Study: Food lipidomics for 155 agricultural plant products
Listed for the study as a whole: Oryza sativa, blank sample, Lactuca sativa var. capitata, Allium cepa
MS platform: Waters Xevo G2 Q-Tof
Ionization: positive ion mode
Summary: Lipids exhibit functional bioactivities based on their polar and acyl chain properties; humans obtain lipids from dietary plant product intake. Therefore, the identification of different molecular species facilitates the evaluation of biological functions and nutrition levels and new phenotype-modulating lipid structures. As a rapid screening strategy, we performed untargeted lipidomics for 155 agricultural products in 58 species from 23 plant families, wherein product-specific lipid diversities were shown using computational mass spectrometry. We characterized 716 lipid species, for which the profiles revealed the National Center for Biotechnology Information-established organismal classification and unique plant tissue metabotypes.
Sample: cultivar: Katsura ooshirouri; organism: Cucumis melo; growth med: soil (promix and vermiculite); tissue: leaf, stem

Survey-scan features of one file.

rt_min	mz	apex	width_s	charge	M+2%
3.12	449.3325	6.1e2	15	-	-
3.12	811.5575	5.0e2	9	-	-
3.16	836.5599	8.3e2	12	-	-
3.16	111.0904	6.9e2	10	-	-
3.16	772.5245	6.7e2	16	-	-
3.16	770.5272	4.6e2	17	-	-
3.19	796.5405	1.4e3	17	1	-
3.19	403.7671	1.2e3	8	-	-
3.19	570.4198	4.2e2	12	-	-
3.19	798.5259	4.1e2	11	-	-
3.23	142.0252	1.1e3	10	-	-
3.23	688.4923	8.4e2	25	1	-
3.23	860.5778	5.3e2	13	-	-
3.23	799.5533	4.9e2	12	-	-
3.23	842.5966	3.2e2	16	-	-
3.26	443.8204	4.7e2	8	-	-
3.26	207.1585	4.3e2	12	-	-
3.26	860.6184	3.6e2	8	-	-
3.29	790.5632	1.5e3	17	1	-
3.29	410.2742	8.9e2	10	-	-
3.29	774.5675	7.9e2	12	-	-
3.29	435.8090	7.7e2	9	-	-
3.29	712.4820	4.1e2	10	-	-
3.32	606.4681	6.1e2	10	-	-
3.32	169.1318	5.8e2	26	-	-
3.32	791.5408	5.4e2	6	-	-
3.32	730.5446	4.1e2	8	-	-
3.33	426.3059	1.0e3	12	-	-
3.33	129.0993	3.2e2	16	-	-
3.33	757.5457	3.0e2	8	-	-
3.33	829.5985	6.1e2	8	-	-
3.33	758.5738	4.2e2	11	-	-
3.33	835.5288	4.1e2	8	-	-
3.33	443.7947	3.2e2	12	-	-
3.35	334.2643	9.4e2	4	-	-
3.35	405.2771	7.9e2	12	-	-
3.35	794.5265	7.5e2	14	-	-
3.35	149.9310	7.5e2	33	-	-
3.35	816.5646	5.7e2	16	-	-
3.35	690.5134	5.5e2	12	-	-
